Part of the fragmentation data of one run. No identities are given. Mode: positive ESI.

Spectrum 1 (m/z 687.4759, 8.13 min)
81.0301 -> I=671
115.0738 -> I=640
175.1334 -> I=679
185.1160 -> I=984
186.1248 -> I=890
214.1351 -> I=999
233.1783 -> I=937
243.1573 -> I=789
291.2188 -> I=515
445.2864 -> I=624
503.3252 -> I=617
684.4856 -> I=578
684.9582 -> I=796
685.4658 -> I=820

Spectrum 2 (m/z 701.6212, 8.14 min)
117.0939 -> I=125
244.1747 -> I=126
384.3258 -> I=605
385.3287 -> I=216
401.3534 -> I=353
665.6013 -> I=385
666.5986 -> I=122
683.5965 -> I=151
684.6144 -> I=254
698.4703 -> I=999
698.9718 -> I=819
699.4783 -> I=862
699.9761 -> I=916
701.6259 -> I=533

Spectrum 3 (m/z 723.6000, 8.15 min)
87.0456 -> I=100
117.0888 -> I=69
127.1534 -> I=74
175.1283 -> I=174
233.1714 -> I=102
302.2045 -> I=92
447.3026 -> I=72
710.6320 -> I=76
720.4786 -> I=163
720.5526 -> I=80
721.3703 -> I=83
721.5163 -> I=112
721.9990 -> I=127
723.5965 -> I=999

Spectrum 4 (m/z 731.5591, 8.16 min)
135.1173 -> I=62
161.1354 -> I=62
201.1689 -> I=56
221.1537 -> I=44
247.1725 -> I=63
339.2639 -> I=44
357.2794 -> I=999
358.2818 -> I=405
713.5549 -> I=54
728.4984 -> I=725
729.0024 -> I=870
729.4487 -> I=56
729.5042 -> I=391
729.9998 -> I=203

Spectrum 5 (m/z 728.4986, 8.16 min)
117.0922 -> I=212
186.1295 -> I=114
201.1636 -> I=68
357.2791 -> I=684
358.2849 -> I=105
713.5486 -> I=109
714.5513 -> I=64
724.5920 -> I=61
724.9695 -> I=113
725.4054 -> I=61
725.9719 -> I=68
726.0317 -> I=143
726.5322 -> I=232
728.4971 -> I=999

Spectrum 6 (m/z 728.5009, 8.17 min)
118.0983 -> I=29
175.1338 -> I=41
215.1416 -> I=26
357.2803 -> I=243
358.2803 -> I=47
713.5528 -> I=39
724.6009 -> I=30
725.4121 -> I=39
725.4789 -> I=48
725.5845 -> I=33
726.0260 -> I=157
726.4426 -> I=47
726.5216 -> I=114
728.4982 -> I=999

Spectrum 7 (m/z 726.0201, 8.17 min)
117.0916 -> I=375
175.1304 -> I=248
186.1260 -> I=220
244.1653 -> I=245
302.2119 -> I=176
621.3446 -> I=214
717.5045 -> I=205
723.3892 -> I=999
723.4968 -> I=203
723.5339 -> I=265
723.6005 -> I=529
724.3941 -> I=533
724.4736 -> I=402
726.0228 -> I=777

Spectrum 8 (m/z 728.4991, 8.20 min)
117.0910 -> I=54
175.1338 -> I=34
215.1455 -> I=28
244.1681 -> I=27
273.1841 -> I=30
302.2065 -> I=33
331.2277 -> I=31
357.2766 -> I=25
389.2495 -> I=36
724.9713 -> I=32
725.4385 -> I=29
726.0186 -> I=127
726.5267 -> I=64
728.5011 -> I=999

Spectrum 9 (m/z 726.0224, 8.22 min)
87.0429 -> I=176
99.0805 -> I=206
117.0902 -> I=582
175.1324 -> I=294
215.1417 -> I=228
389.2475 -> I=329
447.3002 -> I=264
505.3345 -> I=180
563.3812 -> I=257
722.5999 -> I=203
723.3936 -> I=762
724.3976 -> I=217
724.4672 -> I=401
726.0235 -> I=999

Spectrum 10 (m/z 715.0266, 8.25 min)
99.0798 -> I=234
115.0750 -> I=389
117.0909 -> I=999
175.1319 -> I=521
186.1252 -> I=305
215.1457 -> I=411
233.1748 -> I=273
244.1685 -> I=342
273.1855 -> I=366
302.2080 -> I=218
389.2581 -> I=311
447.2956 -> I=366
564.3838 -> I=215
621.4144 -> I=239

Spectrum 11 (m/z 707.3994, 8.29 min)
99.0801 -> I=53
115.0751 -> I=71
117.0901 -> I=106
166.1295 -> I=65
175.1312 -> I=114
204.1557 -> I=64
233.1746 -> I=96
262.2029 -> I=47
287.0341 -> I=35
333.0402 -> I=34
337.1041 -> I=36
365.1289 -> I=70
651.3339 -> I=72
707.3986 -> I=999

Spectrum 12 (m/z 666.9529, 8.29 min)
87.0435 -> I=999
200.1329 -> I=95
203.1330 -> I=129
229.1393 -> I=145
365.1308 -> I=118
423.3556 -> I=99
623.4324 -> I=131
646.4218 -> I=111
663.4423 -> I=208
663.4770 -> I=235
664.4241 -> I=125
664.4700 -> I=337
664.9728 -> I=224
666.9604 -> I=958

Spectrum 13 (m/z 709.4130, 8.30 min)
87.0444 -> I=82
115.0773 -> I=53
117.0901 -> I=93
233.1712 -> I=70
337.1053 -> I=142
338.1075 -> I=39
365.1328 -> I=106
366.1365 -> I=44
651.3325 -> I=39
653.3405 -> I=68
706.4659 -> I=44
707.3976 -> I=499
707.4870 -> I=79
709.4140 -> I=999

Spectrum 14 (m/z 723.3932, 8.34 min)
115.0748 -> I=57
175.1298 -> I=38
337.1006 -> I=70
421.2191 -> I=44
521.2834 -> I=43
555.2080 -> I=45
611.2696 -> I=48
667.3234 -> I=50
668.3331 -> I=41
671.3751 -> I=37
721.4186 -> I=41
721.4914 -> I=71
721.5641 -> I=52
723.3947 -> I=999

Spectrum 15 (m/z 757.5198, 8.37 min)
101.0973 -> I=16
117.0904 -> I=63
175.1316 -> I=20
186.1259 -> I=30
244.1679 -> I=28
273.1898 -> I=21
365.1381 -> I=25
389.2505 -> I=23
621.4164 -> I=16
746.5423 -> I=18
747.0309 -> I=26
755.0410 -> I=146
755.5463 -> I=130
757.5199 -> I=999

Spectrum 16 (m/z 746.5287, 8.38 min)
99.0798 -> I=276
115.0752 -> I=203
117.0921 -> I=999
157.1238 -> I=243
175.1321 -> I=815
186.1243 -> I=497
215.1446 -> I=411
233.1764 -> I=440
244.1657 -> I=571
273.1867 -> I=439
302.2091 -> I=352
389.2539 -> I=249
447.2927 -> I=238
505.3390 -> I=223

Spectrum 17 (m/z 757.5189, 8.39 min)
117.0904 -> I=30
175.1320 -> I=24
186.1216 -> I=18
215.1467 -> I=19
244.1657 -> I=33
273.1896 -> I=32
302.2069 -> I=17
389.2513 -> I=20
447.2933 -> I=30
505.3354 -> I=16
754.9839 -> I=22
755.0438 -> I=172
755.5457 -> I=137
757.5192 -> I=999

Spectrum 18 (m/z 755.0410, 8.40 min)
117.0905 -> I=439
175.1333 -> I=273
215.1484 -> I=142
233.1741 -> I=277
244.1655 -> I=162
273.1860 -> I=226
302.2079 -> I=188
331.2271 -> I=142
505.3374 -> I=208
563.3749 -> I=161
746.5329 -> I=163
747.0352 -> I=163
752.5620 -> I=140
755.0443 -> I=999

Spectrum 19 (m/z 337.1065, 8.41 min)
83.0893 -> I=11
95.0860 -> I=9
97.1019 -> I=7
107.0814 -> I=7
125.1313 -> I=9
128.1065 -> I=14
135.1185 -> I=15
139.1064 -> I=6
157.1265 -> I=6
163.1492 -> I=6
170.1546 -> I=10
240.2284 -> I=6
321.3124 -> I=16
337.1038 -> I=999

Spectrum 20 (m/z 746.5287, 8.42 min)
99.0799 -> I=366
101.0960 -> I=406
115.0749 -> I=240
117.0904 -> I=999
157.1217 -> I=305
175.1329 -> I=559
186.1247 -> I=634
215.1458 -> I=704
233.1755 -> I=509
244.1674 -> I=591
273.1870 -> I=525
302.2080 -> I=409
621.4197 -> I=236
737.4996 -> I=230

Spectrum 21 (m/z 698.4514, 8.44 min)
81.0321 -> I=33
87.0434 -> I=242
145.0885 -> I=36
200.1243 -> I=62
244.1595 -> I=30
258.1581 -> I=42
287.1857 -> I=42
337.0873 -> I=33
675.4373 -> I=37
675.9429 -> I=35
695.8991 -> I=36
695.9700 -> I=225
696.4736 -> I=194
698.4529 -> I=999

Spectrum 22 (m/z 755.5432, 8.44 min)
81.0304 -> I=191
117.0915 -> I=365
175.1312 -> I=246
233.1748 -> I=181
244.1651 -> I=398
302.2148 -> I=267
331.2332 -> I=192
389.2613 -> I=224
447.2923 -> I=308
505.3333 -> I=326
563.3817 -> I=198
621.4321 -> I=196
679.4608 -> I=319
755.5477 -> I=999

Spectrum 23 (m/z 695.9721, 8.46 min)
87.0444 -> I=919
117.0905 -> I=144
200.1207 -> I=172
229.1449 -> I=302
233.1832 -> I=97
261.1718 -> I=175
675.4537 -> I=177
675.9345 -> I=148
676.4549 -> I=97
692.4562 -> I=125
693.4454 -> I=105
693.4987 -> I=144
693.9975 -> I=219
695.9704 -> I=999

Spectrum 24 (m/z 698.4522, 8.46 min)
87.0433 -> I=126
115.0740 -> I=23
117.0889 -> I=28
200.1243 -> I=40
203.1268 -> I=46
229.1477 -> I=31
316.2168 -> I=22
417.2438 -> I=33
676.4639 -> I=30
695.4506 -> I=22
695.5109 -> I=35
695.9686 -> I=141
696.4774 -> I=163
698.4520 -> I=999

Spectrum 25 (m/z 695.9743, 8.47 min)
81.0310 -> I=173
87.0435 -> I=999
101.0954 -> I=115
200.1241 -> I=193
203.1298 -> I=171
204.1334 -> I=133
229.1396 -> I=155
233.1741 -> I=141
337.1060 -> I=111
676.4512 -> I=165
692.5051 -> I=135
693.5049 -> I=257
693.9997 -> I=131
695.9746 -> I=981

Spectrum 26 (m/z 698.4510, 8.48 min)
81.0312 -> I=83
87.0441 -> I=238
203.1321 -> I=57
258.1590 -> I=49
287.1336 -> I=33
337.1062 -> I=43
399.3089 -> I=32
451.2665 -> I=46
675.4529 -> I=96
675.9517 -> I=36
695.9782 -> I=118
696.4785 -> I=281
696.6327 -> I=34
698.4517 -> I=999

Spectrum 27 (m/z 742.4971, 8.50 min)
81.0319 -> I=66
87.0428 -> I=116
97.0606 -> I=82
115.0742 -> I=123
117.0909 -> I=85
157.1192 -> I=120
175.1347 -> I=76
316.2019 -> I=71
445.2807 -> I=70
690.4777 -> I=100
719.9977 -> I=75
740.0243 -> I=131
740.5338 -> I=84
742.4947 -> I=999

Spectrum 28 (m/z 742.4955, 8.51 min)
87.0438 -> I=234
115.0783 -> I=114
117.0893 -> I=98
175.1360 -> I=181
185.1117 -> I=69
243.1604 -> I=98
337.1047 -> I=68
429.3676 -> I=77
679.4765 -> I=64
719.4848 -> I=168
739.5775 -> I=75
740.0179 -> I=248
740.5037 -> I=131
742.4969 -> I=999

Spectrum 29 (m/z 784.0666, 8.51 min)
81.0324 -> I=296
117.0904 -> I=815
133.0918 -> I=232
157.1209 -> I=267
175.1334 -> I=315
389.2543 -> I=188
447.2943 -> I=200
563.3867 -> I=226
699.4607 -> I=213
780.4749 -> I=436
781.5627 -> I=471
782.5132 -> I=213
782.5580 -> I=169
784.0687 -> I=999

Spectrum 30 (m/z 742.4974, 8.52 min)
81.0311 -> I=63
87.0424 -> I=44
115.0777 -> I=77
117.0914 -> I=53
229.1428 -> I=69
233.1764 -> I=54
337.1013 -> I=64
619.4178 -> I=52
719.4891 -> I=73
720.4962 -> I=50
739.5917 -> I=90
740.0158 -> I=143
740.5191 -> I=120
742.4971 -> I=999

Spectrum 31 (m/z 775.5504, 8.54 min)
117.0907 -> I=999
175.1330 -> I=716
186.1240 -> I=318
215.1460 -> I=257
233.1743 -> I=230
244.1665 -> I=455
255.1560 -> I=174
273.1876 -> I=287
302.2072 -> I=160
389.2541 -> I=206
447.2927 -> I=185
505.3305 -> I=170
563.3729 -> I=171
621.4161 -> I=253

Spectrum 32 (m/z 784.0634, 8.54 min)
81.0317 -> I=137
117.0917 -> I=403
175.1329 -> I=255
233.1708 -> I=142
273.1867 -> I=175
337.1024 -> I=141
447.2923 -> I=294
505.3394 -> I=147
563.3754 -> I=270
588.5333 -> I=170
780.4593 -> I=199
781.4631 -> I=137
781.5820 -> I=165
784.0631 -> I=999

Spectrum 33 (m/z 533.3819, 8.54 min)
117.0931 -> I=51
145.1044 -> I=29
161.0019 -> I=34
177.1214 -> I=37
247.8399 -> I=31
281.3029 -> I=43
282.2850 -> I=92
299.3075 -> I=35
316.1047 -> I=34
325.1990 -> I=41
475.4002 -> I=33
531.3104 -> I=51
531.3761 -> I=161
533.3813 -> I=999

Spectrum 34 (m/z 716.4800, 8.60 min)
81.0315 -> I=192
87.0441 -> I=999
101.0984 -> I=123
200.1220 -> I=226
204.1382 -> I=167
233.1765 -> I=140
261.1688 -> I=201
262.2535 -> I=208
287.1830 -> I=127
414.3026 -> I=594
415.2998 -> I=113
534.4888 -> I=264
696.5391 -> I=151
697.5522 -> I=140

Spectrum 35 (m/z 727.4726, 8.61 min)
81.0310 -> I=19
87.0445 -> I=152
99.0812 -> I=20
117.0888 -> I=17
200.1228 -> I=21
203.1263 -> I=33
229.1422 -> I=26
287.1864 -> I=19
337.1040 -> I=18
685.4376 -> I=19
704.4649 -> I=18
724.9988 -> I=320
725.4962 -> I=229
727.4733 -> I=999

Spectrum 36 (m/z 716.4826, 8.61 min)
81.0317 -> I=149
87.0446 -> I=999
117.0918 -> I=423
175.1373 -> I=271
200.1216 -> I=500
203.1255 -> I=161
229.1416 -> I=380
258.1620 -> I=152
261.1682 -> I=128
262.2538 -> I=253
414.2982 -> I=330
415.3102 -> I=242
696.5521 -> I=200
716.4755 -> I=128

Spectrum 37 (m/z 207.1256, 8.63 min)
80.9391 -> I=23
83.0609 -> I=130
85.0459 -> I=21
112.0541 -> I=21
123.0955 -> I=27
124.0873 -> I=85
125.0685 -> I=52
146.9306 -> I=35
148.0873 -> I=243
150.0636 -> I=33
165.1129 -> I=526
166.0967 -> I=181
166.1155 -> I=79
207.1241 -> I=999

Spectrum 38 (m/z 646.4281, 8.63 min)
87.0453 -> I=60
99.0800 -> I=141
108.0872 -> I=49
117.0959 -> I=94
137.0079 -> I=54
157.1198 -> I=99
337.1061 -> I=503
429.2941 -> I=63
631.4702 -> I=57
643.4449 -> I=60
643.4885 -> I=100
643.9576 -> I=127
644.4545 -> I=114
646.4280 -> I=999

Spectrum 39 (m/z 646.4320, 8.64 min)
87.0430 -> I=100
117.0870 -> I=68
157.1190 -> I=94
175.1310 -> I=53
177.1213 -> I=100
206.1404 -> I=59
337.1042 -> I=425
494.8159 -> I=53
623.4187 -> I=65
643.4005 -> I=62
643.4518 -> I=77
643.9529 -> I=171
644.4586 -> I=114
646.4265 -> I=999

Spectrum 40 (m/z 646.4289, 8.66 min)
99.0793 -> I=76
117.0910 -> I=108
155.0330 -> I=54
157.1235 -> I=62
172.0095 -> I=66
264.1796 -> I=60
305.1352 -> I=56
337.1049 -> I=547
643.4366 -> I=84
643.5795 -> I=74
643.9576 -> I=145
644.4077 -> I=58
644.4566 -> I=117
646.4272 -> I=999

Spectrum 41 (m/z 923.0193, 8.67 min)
229.9220 -> I=65
247.9326 -> I=212
250.9116 -> I=83
319.9338 -> I=74
321.9294 -> I=157
433.9443 -> I=81
453.9486 -> I=102
545.9567 -> I=76
565.9612 -> I=256
677.9768 -> I=555
678.9792 -> I=84
789.9911 -> I=766
790.9966 -> I=108
923.0125 -> I=999

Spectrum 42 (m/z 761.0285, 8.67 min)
87.0447 -> I=441
99.0795 -> I=524
117.0896 -> I=509
175.1317 -> I=751
200.1202 -> I=444
203.1317 -> I=303
229.1418 -> I=322
233.1734 -> I=313
273.1837 -> I=337
417.2480 -> I=346
757.5190 -> I=999
758.0200 -> I=512
758.5332 -> I=867
759.5231 -> I=368

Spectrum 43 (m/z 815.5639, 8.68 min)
117.0903 -> I=68
175.1332 -> I=103
233.1739 -> I=27
244.1671 -> I=68
337.1063 -> I=36
360.2537 -> I=27
365.1406 -> I=45
505.3308 -> I=35
811.4730 -> I=39
811.5430 -> I=32
812.5497 -> I=49
813.0827 -> I=189
813.5837 -> I=245
815.5614 -> I=999

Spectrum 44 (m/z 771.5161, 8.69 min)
87.0454 -> I=135
117.0918 -> I=141
175.1330 -> I=67
213.0046 -> I=67
215.1474 -> I=76
233.1767 -> I=66
244.1639 -> I=70
313.1975 -> I=63
337.1034 -> I=62
749.0131 -> I=70
769.0432 -> I=227
769.5432 -> I=247
769.6720 -> I=125
771.5146 -> I=999

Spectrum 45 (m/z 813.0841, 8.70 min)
101.0965 -> I=172
117.0900 -> I=337
233.1731 -> I=143
273.1869 -> I=149
337.1053 -> I=189
497.3223 -> I=172
505.3316 -> I=191
563.3746 -> I=231
804.5792 -> I=172
809.4737 -> I=244
810.4692 -> I=183
810.5316 -> I=152
811.4688 -> I=147
813.0879 -> I=999

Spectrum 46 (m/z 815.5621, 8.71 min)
117.0914 -> I=46
175.1318 -> I=33
215.1408 -> I=19
302.2161 -> I=15
337.1046 -> I=19
355.0280 -> I=27
389.2650 -> I=15
505.3328 -> I=22
563.3772 -> I=26
621.4240 -> I=22
805.5810 -> I=17
813.0855 -> I=166
813.5850 -> I=200
815.5621 -> I=999

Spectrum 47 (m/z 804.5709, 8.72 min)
81.0320 -> I=213
99.0798 -> I=220
101.0938 -> I=219
117.0909 -> I=999
175.1331 -> I=623
186.1240 -> I=274
215.1420 -> I=477
233.1711 -> I=332
244.1640 -> I=340
273.1871 -> I=204
302.2097 -> I=286
331.2277 -> I=228
355.0284 -> I=436
447.2915 -> I=214

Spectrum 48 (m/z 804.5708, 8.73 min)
99.0798 -> I=217
117.0908 -> I=999
175.1337 -> I=490
186.1239 -> I=396
215.1438 -> I=320
233.1722 -> I=267
244.1651 -> I=568
273.1851 -> I=353
302.2083 -> I=266
355.0271 -> I=260
447.2940 -> I=224
505.3349 -> I=223
563.3788 -> I=379
737.5005 -> I=250

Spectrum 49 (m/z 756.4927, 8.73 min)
81.0320 -> I=21
87.0449 -> I=169
117.0923 -> I=29
175.1315 -> I=40
200.1195 -> I=24
203.1272 -> I=36
229.1418 -> I=37
337.1050 -> I=90
365.1336 -> I=21
733.9958 -> I=38
753.5687 -> I=37
754.0182 -> I=297
754.5154 -> I=188
756.4944 -> I=999

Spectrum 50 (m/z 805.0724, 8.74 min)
99.0798 -> I=309
117.0905 -> I=999
175.1318 -> I=742
186.1244 -> I=668
215.1443 -> I=738
233.1740 -> I=399
244.1661 -> I=698
273.1871 -> I=569
291.2166 -> I=244
302.2079 -> I=397
331.2302 -> I=338
389.2574 -> I=230
563.3772 -> I=254
621.4191 -> I=264

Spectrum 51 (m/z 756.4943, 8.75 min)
87.0437 -> I=160
200.1205 -> I=28
203.1301 -> I=21
229.1441 -> I=24
258.1668 -> I=27
316.2042 -> I=24
337.1034 -> I=103
338.1064 -> I=37
365.1334 -> I=23
733.4941 -> I=56
753.4750 -> I=22
754.0186 -> I=324
754.5175 -> I=226
756.4952 -> I=999

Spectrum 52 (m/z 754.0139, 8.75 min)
81.0294 -> I=105
87.0446 -> I=754
145.0876 -> I=129
200.1221 -> I=107
203.1280 -> I=172
337.1033 -> I=405
338.1049 -> I=88
711.9611 -> I=123
733.4887 -> I=192
733.9956 -> I=110
734.4857 -> I=96
751.5176 -> I=174
752.0380 -> I=206
754.0170 -> I=999

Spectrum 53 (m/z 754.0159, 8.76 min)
87.0445 -> I=720
175.1283 -> I=112
203.1305 -> I=78
229.1445 -> I=123
255.1545 -> I=89
258.1643 -> I=127
337.1029 -> I=357
338.1104 -> I=112
365.1448 -> I=120
704.4725 -> I=82
733.4842 -> I=159
751.5341 -> I=359
752.0494 -> I=168
754.0139 -> I=999

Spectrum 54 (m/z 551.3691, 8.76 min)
81.0467 -> I=65
175.0943 -> I=55
277.1753 -> I=69
282.2732 -> I=126
298.3478 -> I=104
337.1044 -> I=63
389.2434 -> I=55
447.2957 -> I=57
467.3149 -> I=76
524.8270 -> I=68
535.5277 -> I=59
549.3817 -> I=53
549.4191 -> I=69
551.3712 -> I=999

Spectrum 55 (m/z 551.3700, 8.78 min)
145.1059 -> I=58
160.9870 -> I=57
186.1240 -> I=75
194.1144 -> I=61
235.1602 -> I=64
271.2070 -> I=124
273.1847 -> I=94
282.2783 -> I=217
293.2105 -> I=73
296.3328 -> I=76
371.2415 -> I=87
497.9836 -> I=62
535.5244 -> I=97
551.3720 -> I=999

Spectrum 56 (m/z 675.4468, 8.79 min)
99.0795 -> I=166
133.0996 -> I=47
157.1213 -> I=144
233.1772 -> I=63
264.1811 -> I=105
337.1049 -> I=413
351.7521 -> I=48
365.1369 -> I=999
366.1407 -> I=102
371.2426 -> I=51
631.4244 -> I=58
672.9785 -> I=177
673.4728 -> I=267
675.4497 -> I=997

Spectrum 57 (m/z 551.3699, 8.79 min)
81.0312 -> I=127
99.0808 -> I=155
115.0747 -> I=68
133.0887 -> I=78
157.0988 -> I=78
253.1930 -> I=110
253.2640 -> I=71
271.2101 -> I=117
282.2788 -> I=249
298.3441 -> I=113
537.0004 -> I=68
549.3880 -> I=78
549.4418 -> I=96
551.3727 -> I=999

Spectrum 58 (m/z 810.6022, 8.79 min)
117.0903 -> I=999
175.1336 -> I=533
186.1219 -> I=343
273.1855 -> I=351
331.2215 -> I=410
389.2478 -> I=450
447.2929 -> I=748
505.3327 -> I=651
563.3737 -> I=558
621.4220 -> I=717
679.4598 -> I=677
737.5020 -> I=627
795.5395 -> I=345
804.5681 -> I=416

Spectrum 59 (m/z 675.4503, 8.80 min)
81.0294 -> I=45
175.1305 -> I=47
233.1758 -> I=70
293.2080 -> I=53
337.1068 -> I=401
365.1359 -> I=662
366.1425 -> I=78
417.2143 -> I=43
631.3983 -> I=82
672.5107 -> I=51
672.9656 -> I=146
673.4684 -> I=267
673.5372 -> I=99
675.4476 -> I=999

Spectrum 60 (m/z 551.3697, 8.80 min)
81.0315 -> I=132
193.0800 -> I=53
248.8272 -> I=71
282.2781 -> I=64
298.3457 -> I=172
299.3481 -> I=79
370.1891 -> I=61
423.1878 -> I=71
445.2803 -> I=59
447.2921 -> I=62
527.9998 -> I=54
549.3785 -> I=56
549.4344 -> I=87
551.3710 -> I=999

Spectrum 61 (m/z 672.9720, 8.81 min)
157.1209 -> I=680
175.1434 -> I=179
251.2118 -> I=179
293.1972 -> I=222
337.1053 -> I=424
487.3267 -> I=233
652.4482 -> I=288
669.4349 -> I=303
669.5199 -> I=179
669.9257 -> I=401
670.4446 -> I=428
670.9556 -> I=533
671.4156 -> I=191
672.9682 -> I=999

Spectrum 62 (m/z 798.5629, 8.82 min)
87.0422 -> I=414
99.0800 -> I=658
108.0848 -> I=332
115.0752 -> I=617
117.0896 -> I=999
157.1188 -> I=572
175.1318 -> I=838
233.1724 -> I=639
299.7348 -> I=329
621.4164 -> I=373
679.4624 -> I=465
777.5392 -> I=341
795.5374 -> I=727
798.5547 -> I=895

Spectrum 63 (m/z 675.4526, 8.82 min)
87.0439 -> I=101
99.0828 -> I=67
117.0876 -> I=77
157.1242 -> I=59
206.1404 -> I=68
243.1020 -> I=57
337.1048 -> I=498
338.1055 -> I=83
365.1365 -> I=858
366.1415 -> I=90
487.3221 -> I=54
672.9688 -> I=270
673.4783 -> I=334
675.4470 -> I=999

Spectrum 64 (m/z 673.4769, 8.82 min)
99.0784 -> I=222
117.0901 -> I=322
157.1194 -> I=211
195.1419 -> I=193
337.1125 -> I=401
411.3568 -> I=279
418.2606 -> I=183
669.9482 -> I=279
670.4362 -> I=526
670.9329 -> I=240
671.4523 -> I=330
671.4980 -> I=638
671.7722 -> I=226
673.4714 -> I=999

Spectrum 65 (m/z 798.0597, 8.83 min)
87.0446 -> I=739
99.0797 -> I=350
108.0856 -> I=389
115.0746 -> I=901
117.0894 -> I=999
137.1007 -> I=400
157.1246 -> I=393
175.1344 -> I=747
233.1753 -> I=687
234.1799 -> I=358
679.4694 -> I=382
794.5245 -> I=515
795.5557 -> I=890
798.0636 -> I=799

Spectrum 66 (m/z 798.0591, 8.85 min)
87.0434 -> I=411
99.0798 -> I=242
115.0762 -> I=363
117.0903 -> I=598
157.1206 -> I=285
175.1331 -> I=430
233.1800 -> I=232
292.2221 -> I=251
737.5096 -> I=218
778.0373 -> I=225
794.5132 -> I=269
795.5302 -> I=324
795.5822 -> I=247
798.0541 -> I=999

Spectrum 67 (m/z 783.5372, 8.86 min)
87.0441 -> I=713
88.0488 -> I=143
203.1252 -> I=172
287.1836 -> I=139
417.2448 -> I=133
762.5099 -> I=221
763.0230 -> I=239
763.5120 -> I=106
779.5009 -> I=141
779.5505 -> I=118
780.5707 -> I=159
781.0637 -> I=216
781.5624 -> I=181
783.5330 -> I=999

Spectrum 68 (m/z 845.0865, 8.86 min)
87.0455 -> I=58
186.1216 -> I=32
215.1436 -> I=50
233.1731 -> I=41
365.1360 -> I=77
808.0022 -> I=202
816.0759 -> I=32
841.5867 -> I=63
841.9076 -> I=40
842.1034 -> I=141
842.6085 -> I=96
843.1083 -> I=75
843.5784 -> I=113
845.0835 -> I=999

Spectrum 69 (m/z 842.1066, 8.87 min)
87.0437 -> I=245
99.0791 -> I=153
115.0778 -> I=182
117.0912 -> I=266
175.1288 -> I=174
233.1752 -> I=129
273.1860 -> I=177
291.2229 -> I=142
365.1366 -> I=295
447.2959 -> I=145
505.3327 -> I=150
834.0953 -> I=166
839.5650 -> I=308
842.1075 -> I=999

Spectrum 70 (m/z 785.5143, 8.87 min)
81.0312 -> I=23
87.0443 -> I=146
200.1213 -> I=45
203.1316 -> I=36
258.1627 -> I=34
261.1657 -> I=19
287.1837 -> I=21
733.4939 -> I=32
762.4995 -> I=34
763.0175 -> I=30
781.5593 -> I=24
783.0402 -> I=301
783.5397 -> I=363
785.5161 -> I=999

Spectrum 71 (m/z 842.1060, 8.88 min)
87.0423 -> I=119
117.0908 -> I=301
175.1358 -> I=295
215.1426 -> I=122
365.1343 -> I=158
389.2619 -> I=162
447.2971 -> I=212
563.3792 -> I=152
737.5074 -> I=108
795.5508 -> I=216
796.5304 -> I=118
833.6006 -> I=99
839.6036 -> I=221
842.1044 -> I=999

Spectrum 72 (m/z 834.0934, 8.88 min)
87.0427 -> I=246
101.0953 -> I=229
117.0901 -> I=999
175.1320 -> I=706
186.1238 -> I=479
233.1768 -> I=255
244.1661 -> I=434
273.1892 -> I=304
302.2029 -> I=190
331.2232 -> I=220
337.1010 -> I=169
389.2542 -> I=274
447.2878 -> I=163
680.4671 -> I=161

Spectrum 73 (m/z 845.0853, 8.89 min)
117.0920 -> I=43
175.1310 -> I=19
186.1234 -> I=20
215.1476 -> I=28
244.1665 -> I=37
621.4265 -> I=19
807.9926 -> I=55
841.2305 -> I=19
841.5716 -> I=26
842.1070 -> I=174
842.6057 -> I=173
843.1102 -> I=96
843.5813 -> I=89
845.0833 -> I=999

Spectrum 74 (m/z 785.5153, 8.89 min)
81.0302 -> I=26
87.0439 -> I=132
200.1219 -> I=33
229.1414 -> I=28
258.1650 -> I=43
365.1366 -> I=25
417.2472 -> I=24
762.5150 -> I=52
763.0149 -> I=45
763.5123 -> I=32
764.0225 -> I=30
783.0358 -> I=243
783.5335 -> I=212
785.5159 -> I=999

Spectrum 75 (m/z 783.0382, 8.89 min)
87.0430 -> I=600
88.0485 -> I=67
99.0812 -> I=88
203.1256 -> I=62
229.1431 -> I=57
417.2450 -> I=73
762.5081 -> I=236
763.0117 -> I=136
779.4625 -> I=69
780.5640 -> I=196
780.6619 -> I=61
781.0583 -> I=101
781.5297 -> I=75
783.0355 -> I=999

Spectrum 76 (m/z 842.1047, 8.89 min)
87.0437 -> I=137
117.0904 -> I=190
175.1324 -> I=233
227.2022 -> I=107
233.1734 -> I=144
273.1893 -> I=135
389.2548 -> I=107
447.2965 -> I=100
505.3363 -> I=190
563.3726 -> I=170
621.4199 -> I=145
795.5535 -> I=138
839.2509 -> I=104
842.1086 -> I=999

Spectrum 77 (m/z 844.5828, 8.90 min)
81.0320 -> I=15
117.0917 -> I=25
175.1301 -> I=16
233.1751 -> I=14
447.3007 -> I=15
505.3329 -> I=17
563.3763 -> I=14
795.5462 -> I=13
808.0011 -> I=20
833.5872 -> I=14
841.5798 -> I=19
842.1057 -> I=156
842.6061 -> I=198
844.5834 -> I=999

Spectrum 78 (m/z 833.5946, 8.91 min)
87.0447 -> I=310
99.0793 -> I=273
117.0907 -> I=999
175.1331 -> I=871
186.1240 -> I=506
215.1452 -> I=727
233.1763 -> I=757
244.1652 -> I=650
273.1881 -> I=644
302.2056 -> I=311
447.2936 -> I=417
505.3391 -> I=341
621.4199 -> I=314
679.4584 -> I=286

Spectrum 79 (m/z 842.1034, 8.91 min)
81.0310 -> I=112
99.0797 -> I=93
117.0912 -> I=251
175.1348 -> I=137
233.1755 -> I=144
389.2455 -> I=93
447.3011 -> I=141
505.3401 -> I=86
563.3779 -> I=143
621.4142 -> I=195
795.5391 -> I=90
839.5689 -> I=107
840.1322 -> I=88
842.1089 -> I=999

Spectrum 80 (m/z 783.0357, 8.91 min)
87.0443 -> I=717
117.0917 -> I=80
203.1254 -> I=217
229.1437 -> I=120
233.1768 -> I=155
258.1677 -> I=88
733.9961 -> I=76
762.5138 -> I=271
763.0115 -> I=117
763.5121 -> I=81
779.5255 -> I=174
780.5609 -> I=254
781.0651 -> I=226
783.0419 -> I=999

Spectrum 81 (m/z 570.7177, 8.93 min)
99.0846 -> I=74
157.1240 -> I=51
175.1365 -> I=48
193.7796 -> I=44
215.1423 -> I=61
283.2807 -> I=72
284.2848 -> I=107
311.3133 -> I=101
312.3160 -> I=42
380.2419 -> I=55
563.3909 -> I=43
567.5739 -> I=111
568.5765 -> I=59
570.7216 -> I=999

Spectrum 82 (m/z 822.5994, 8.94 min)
87.0449 -> I=367
99.0801 -> I=195
101.0967 -> I=198
108.0850 -> I=301
117.0901 -> I=876
157.1245 -> I=390
175.1343 -> I=999
204.1538 -> I=573
233.1738 -> I=986
262.1973 -> I=335
291.2160 -> I=483
291.7121 -> I=181
320.2437 -> I=209
349.2592 -> I=178

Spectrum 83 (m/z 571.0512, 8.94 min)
115.0764 -> I=55
117.0904 -> I=40
157.1234 -> I=46
186.1228 -> I=48
215.1409 -> I=48
247.8291 -> I=57
283.2818 -> I=54
311.3125 -> I=59
337.1073 -> I=72
487.8309 -> I=39
567.5803 -> I=51
568.5669 -> I=71
569.3102 -> I=47
571.0533 -> I=999

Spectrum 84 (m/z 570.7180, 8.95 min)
81.0301 -> I=79
115.0741 -> I=39
186.1261 -> I=66
244.1636 -> I=46
282.2848 -> I=40
283.2811 -> I=86
284.2846 -> I=51
311.3145 -> I=83
447.2921 -> I=56
505.3319 -> I=42
563.3809 -> I=63
567.5772 -> I=124
568.5749 -> I=44
570.7194 -> I=999

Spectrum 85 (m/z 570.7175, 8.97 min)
81.0307 -> I=58
99.0805 -> I=51
117.0897 -> I=38
248.1622 -> I=35
282.2783 -> I=85
283.2837 -> I=61
284.2845 -> I=63
310.3105 -> I=46
311.3137 -> I=126
312.3149 -> I=82
447.3020 -> I=39
567.5706 -> I=64
568.5734 -> I=44
570.7188 -> I=999

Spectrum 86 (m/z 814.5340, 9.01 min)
87.0438 -> I=199
99.0800 -> I=41
117.0891 -> I=34
203.1306 -> I=39
229.1500 -> I=43
258.1598 -> I=39
587.5463 -> I=46
791.5363 -> I=94
792.0327 -> I=44
792.5500 -> I=49
811.6003 -> I=46
812.0586 -> I=247
812.5605 -> I=264
814.5375 -> I=999

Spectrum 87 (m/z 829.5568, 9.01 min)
117.0904 -> I=487
175.1322 -> I=205
244.1632 -> I=189
273.1909 -> I=185
389.2515 -> I=171
447.2945 -> I=188
505.3335 -> I=186
563.3756 -> I=228
621.4174 -> I=201
679.4587 -> I=177
737.4990 -> I=149
827.0822 -> I=172
827.5851 -> I=194
829.5595 -> I=999

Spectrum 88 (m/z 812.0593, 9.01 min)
87.0446 -> I=999
200.1180 -> I=109
203.1236 -> I=175
204.1551 -> I=107
261.1700 -> I=128
337.1039 -> I=118
341.2012 -> I=113
762.5181 -> I=99
791.5344 -> I=252
792.0312 -> I=350
808.0253 -> I=109
809.5731 -> I=139
810.0900 -> I=121
812.0612 -> I=882

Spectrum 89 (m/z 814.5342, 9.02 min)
87.0434 -> I=120
117.0928 -> I=32
200.1203 -> I=38
229.1444 -> I=27
365.1261 -> I=25
649.4101 -> I=24
762.5121 -> I=41
763.5220 -> I=27
791.5233 -> I=46
792.0366 -> I=71
792.5508 -> I=30
812.0577 -> I=325
812.5634 -> I=267
814.5355 -> I=999

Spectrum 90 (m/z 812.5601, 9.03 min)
81.0308 -> I=87
87.0448 -> I=483
117.0885 -> I=168
145.0872 -> I=88
157.1256 -> I=71
175.1371 -> I=63
417.2459 -> I=67
762.4922 -> I=85
791.5302 -> I=139
792.0370 -> I=173
792.5405 -> I=118
809.5922 -> I=136
810.0820 -> I=91
812.5620 -> I=999

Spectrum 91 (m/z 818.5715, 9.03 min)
87.0435 -> I=101
101.0958 -> I=34
117.0920 -> I=84
175.1326 -> I=70
233.1750 -> I=71
287.1872 -> I=36
792.0384 -> I=48
792.5379 -> I=31
814.5367 -> I=577
815.0379 -> I=999
815.5391 -> I=597
816.0460 -> I=258
816.5486 -> I=116
817.0396 -> I=62

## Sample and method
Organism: Homo sapiens
Acquired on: maXis
Material: feces
Dataset: Danone fermentation study
Keywords: fecal, fermentation, fermented foods
